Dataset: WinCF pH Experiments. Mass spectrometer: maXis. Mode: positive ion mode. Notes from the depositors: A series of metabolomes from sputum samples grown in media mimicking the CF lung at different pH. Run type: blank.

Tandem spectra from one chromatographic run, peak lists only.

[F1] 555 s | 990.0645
470.2063 10
494.5596 21
495.5488 15
508.5611 12
510.5561 100
511.5642 26
512.5685 18
648.7480 10
734.5338 10
925.5788 10

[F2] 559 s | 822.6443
120.9628 9
184.0728 100
185.0757 20
186.0757 15
510.5660 11
760.5912 9
762.6161 12
763.6096 10
819.6464 10
822.6469 22

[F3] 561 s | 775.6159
124.9939 8
146.9844 6
184.0729 100
185.0786 12
193.0558 6
329.7102 7
494.5639 15
495.5707 9
603.5181 6
773.6586 8

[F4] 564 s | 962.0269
130.0933 18
428.3475 14
478.3376 15
480.5089 100
481.5194 49
482.5282 91
483.5308 49
484.5295 14
510.5601 16
805.6030 16

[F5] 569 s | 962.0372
274.1242 9
480.5127 76
481.5163 37
482.0178 10
482.5300 100
483.5350 43
484.5443 9
494.5715 15
495.5752 12
846.1767 9

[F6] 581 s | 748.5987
104.1091 11
184.0730 100
185.0749 6
308.2870 7
482.5284 7
510.5670 12
603.5594 8
604.5437 6
605.5504 23
746.8597 12

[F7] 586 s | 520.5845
111.1199 18
244.9553 20
264.2681 21
268.3047 25
270.3124 22
271.3137 17
298.3178 20
515.9805 17
518.5503 26
520.5792 100

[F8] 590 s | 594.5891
252.2722 33
264.2693 100
265.2747 29
270.2708 18
282.2758 22
283.2803 16
300.7094 12
310.3009 14
310.3613 15
312.3185 13

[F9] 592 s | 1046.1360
508.5663 12
509.5562 11
510.5619 100
511.5690 34
512.5697 15
524.5817 14
536.5852 13
537.5961 13
538.5801 11
834.9551 13

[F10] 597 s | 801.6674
184.0714 100
264.2634 10
358.3618 10
494.5693 9
538.5942 6
602.5837 17
603.6025 8
620.6012 13
782.6456 7
798.5847 6

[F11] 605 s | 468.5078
127.0906 19
139.0735 15
241.2619 40
241.2867 15
254.2736 23
257.2748 17
323.1570 15
433.3841 15
466.5190 30
468.5091 100

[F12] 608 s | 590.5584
193.1314 15
252.2715 25
264.2662 100
282.2776 28
292.2950 21
327.3366 14
456.7820 14
587.4607 25
587.5167 16
588.5332 17

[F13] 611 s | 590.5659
257.8413 16
264.2686 100
269.2283 15
282.2782 26
335.2081 15
537.4426 15
538.6010 15
587.5515 17
588.4985 19
588.5409 16

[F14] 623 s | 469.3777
226.2469 66
233.0481 55
240.2640 72
254.2852 95
258.2771 43
269.3052 54
287.1781 100
450.4891 66
466.5262 50
467.5332 50

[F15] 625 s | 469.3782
230.2498 73
240.2689 70
244.2607 81
268.3008 58
269.2969 72
287.1769 85
288.1606 57
450.5078 100
451.5118 59
467.5489 91

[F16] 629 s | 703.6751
184.0989 100
185.1012 19
186.1086 7
237.1285 8
278.2451 6
335.3134 6
419.3930 6
605.6185 6
700.7449 6
701.7622 6

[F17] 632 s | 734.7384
164.0448 14
179.2318 8
184.1157 100
185.1201 8
283.2915 10
510.6808 14
538.7314 10
597.6291 10
733.0026 9
734.7407 9

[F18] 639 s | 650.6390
252.2642 8
264.2651 100
265.2664 13
266.2671 3
282.2764 21
283.2778 4
292.3015 4
368.3805 3
482.5275 3
632.6323 6

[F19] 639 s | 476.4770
95.0845 17
111.0802 15
124.0876 12
125.0592 14
167.0902 13
287.2001 13
352.1844 14
429.2670 14
450.4898 17
476.4791 100

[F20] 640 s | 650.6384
252.2672 23
253.2671 5
264.2653 100
265.2682 23
282.2757 33
283.2782 6
292.2990 9
602.6082 4
632.6323 5
633.6205 5

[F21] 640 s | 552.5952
226.2464 17
254.2831 76
256.2572 26
268.2954 36
282.3125 39
283.3094 17
464.5048 24
492.5387 53
510.5556 33
550.6172 100

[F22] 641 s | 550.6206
240.2703 15
254.2786 22
268.2995 18
282.3118 39
285.2943 12
296.3265 12
492.5483 28
493.5449 11
510.5603 19
550.6214 100

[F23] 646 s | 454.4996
123.0485 8
226.2530 15
254.2850 33
255.2887 10
258.2824 11
282.3123 16
286.3126 7
436.4879 17
437.4862 11
454.5016 100

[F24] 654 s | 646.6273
124.0874 18
151.1206 12
201.0752 13
248.1765 12
264.2710 100
282.2820 26
286.3047 12
485.5274 12
644.6948 15
646.6193 27

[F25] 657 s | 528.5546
184.2310 10
210.1339 11
269.3013 18
282.3189 22
286.3097 13
508.5676 13
525.5869 100
525.6719 11
526.5911 35
528.5495 72

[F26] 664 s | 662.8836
166.1354 29
264.3199 100
265.3225 36
282.3190 23
282.3421 23
510.6644 51
511.6731 36
628.7714 25
659.7521 26
662.8844 39

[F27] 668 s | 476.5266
127.0653 11
151.1248 13
155.1640 11
221.0472 10
283.7737 11
305.1652 15
473.5410 27
474.1873 10
474.5301 13
476.5266 100

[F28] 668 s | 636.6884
245.0899 16
250.2765 20
252.2946 45
264.2944 100
265.2922 23
268.3202 14
282.3080 19
634.6528 21
634.6907 16
634.7789 57

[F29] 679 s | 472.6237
109.1387 61
110.1348 52
166.1521 67
167.1453 69
189.0715 50
192.1373 55
355.3448 70
469.6536 100
469.7035 53
470.6508 86

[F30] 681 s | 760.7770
184.1183 100
185.1258 7
296.3683 7
475.1238 7
510.6756 15
522.7302 10
538.7424 7
688.7932 7
757.7846 9
757.9105 7

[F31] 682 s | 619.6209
124.1028 16
209.1505 20
264.3105 20
265.3124 20
273.2694 16
313.3229 25
353.4092 15
539.6956 16
605.5235 15
619.6199 100

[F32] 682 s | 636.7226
211.2444 6
250.2908 14
252.3061 17
264.3074 100
265.3112 12
268.3070 8
282.3200 26
538.6732 8
634.8021 11
634.8222 7

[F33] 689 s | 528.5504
268.2946 18
273.2939 17
286.3137 23
507.5810 15
525.5797 61
525.6571 16
526.5082 27
526.5831 79
526.6859 15
528.5513 100

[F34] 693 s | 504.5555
163.0174 20
231.1144 23
239.1552 29
289.2084 24
312.1753 21
318.1888 33
379.2620 22
501.5565 100
502.5789 41
504.5551 59

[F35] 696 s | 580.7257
256.3011 100
268.3379 63
284.3427 60
520.6537 98
521.6561 60
538.6622 48
541.7189 47
562.6801 51
578.6608 59
578.7430 52

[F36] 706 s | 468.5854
124.1105 49
212.2687 59
221.2771 40
240.3026 100
242.2939 41
244.3037 40
255.1088 48
258.3162 62
413.2994 41
448.4662 62

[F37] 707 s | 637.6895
226.2708 14
250.2764 25
252.2917 51
264.2933 100
265.2935 26
268.3280 19
282.3048 25
283.3008 23
511.6046 13
634.7919 14

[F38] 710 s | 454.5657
106.0893 17
226.2865 100
230.2688 16
231.2925 17
254.3198 66
258.3135 45
259.3152 21
282.3539 28
283.3524 26
296.3715 21

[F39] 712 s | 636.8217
132.1407 83
227.0234 98
249.2317 91
263.3231 98
301.0879 88
427.3013 97
480.6918 95
510.7053 82
622.7797 82
634.9100 100

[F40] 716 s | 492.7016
97.1303 38
124.1307 38
213.0667 32
233.1477 38
337.2774 36
351.3242 44
478.6825 100
490.4458 34
490.6566 68
492.7064 56

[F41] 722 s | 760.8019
125.0343 9
161.1422 10
184.1264 100
253.2785 9
482.6708 31
483.6787 14
510.7207 13
689.8847 10
756.6349 10
760.8131 10

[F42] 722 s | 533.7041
124.1224 44
125.1122 41
192.2421 37
215.0545 36
228.2889 42
355.3936 37
518.7199 55
530.6881 37
531.6900 100
533.7026 82

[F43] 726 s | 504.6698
97.1280 13
124.1258 15
134.1283 13
135.1503 15
162.1005 12
221.2186 14
277.2478 12
461.8775 14
501.6693 18
504.6640 100

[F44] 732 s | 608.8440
127.1220 45
219.7690 52
282.0612 56
285.0071 48
444.1926 46
492.6971 46
520.7353 100
589.7617 46
590.8089 57
606.8765 60

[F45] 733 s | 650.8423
141.1470 66
170.1677 100
227.0172 60
264.2949 80
310.3653 64
322.3842 59
339.4052 62
540.7328 64
632.8242 70
647.8199 99

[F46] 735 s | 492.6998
109.1384 38
123.1500 36
124.1238 93
164.1677 34
172.0992 32
237.1837 37
294.0195 32
478.6810 59
490.5345 63
492.7007 100

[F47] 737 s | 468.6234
126.0902 100
156.1732 69
162.0889 71
189.1626 85
268.3204 71
275.2322 64
287.2359 69
291.2095 91
420.3861 72
451.6941 78

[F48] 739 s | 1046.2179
500.1079 4
508.5834 4
510.6112 7
511.5887 6
511.6242 4
536.6364 17
537.6595 4
538.6359 100
539.6372 54
540.6468 16

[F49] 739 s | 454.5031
202.2121 10
226.2556 35
230.2477 15
240.2604 8
254.2858 23
255.2913 8
258.2799 16
282.3170 8
436.4955 33
454.5045 100

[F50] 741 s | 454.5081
199.2279 12
226.2575 37
230.2551 21
254.2882 13
255.2923 11
258.2826 20
282.3219 9
286.3209 15
436.5016 20
454.5091 100

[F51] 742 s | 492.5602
124.0870 72
134.9985 52
176.1756 50
213.1212 50
242.2610 70
254.2846 90
299.0727 48
478.5516 59
490.4512 53
492.5620 100

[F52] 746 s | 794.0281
130.1249 13
162.9862 12
184.1122 18
199.0216 12
407.2292 16
453.4552 12
457.4603 16
508.6551 100
509.6667 25
510.6808 17

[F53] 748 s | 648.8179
82.0434 55
122.1130 62
138.1301 60
139.1289 93
141.0963 58
166.1371 61
196.8845 59
248.3078 55
262.3314 61
510.7330 100

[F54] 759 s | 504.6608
145.1560 8
193.1618 7
227.1861 8
405.3459 8
438.2738 10
461.5662 9
469.9843 7
484.3803 7
501.6621 7
504.6609 100

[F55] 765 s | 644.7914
111.1339 28
150.8512 29
161.9203 24
192.1540 24
218.8939 29
233.1096 29
600.7756 30
627.8268 38
630.8048 26
644.7903 100

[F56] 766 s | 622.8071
165.1497 53
263.8353 53
284.1828 50
342.3631 52
408.8670 65
520.7399 90
521.7303 82
566.7426 71
619.7790 100
620.8887 48

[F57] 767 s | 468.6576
137.1358 7
144.1184 6
173.1777 7
189.2227 7
225.1300 6
409.1884 6
418.5106 6
453.6722 8
466.4174 5
468.6565 100

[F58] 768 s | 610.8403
71.9971 37
167.1587 39
483.6712 54
484.6861 40
492.6953 49
520.7300 100
539.7791 39
553.7358 45
607.8884 44
608.8661 39

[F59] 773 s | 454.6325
139.0055 66
152.1249 65
191.2360 67
249.7869 65
254.2083 80
295.3468 64
391.8301 65
411.9797 87
438.9927 71
446.7242 100

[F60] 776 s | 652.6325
109.0987 18
252.2681 16
264.2691 100
265.2736 22
282.2830 25
292.3415 15
330.3406 11
368.3872 12
536.5842 12
649.7518 14
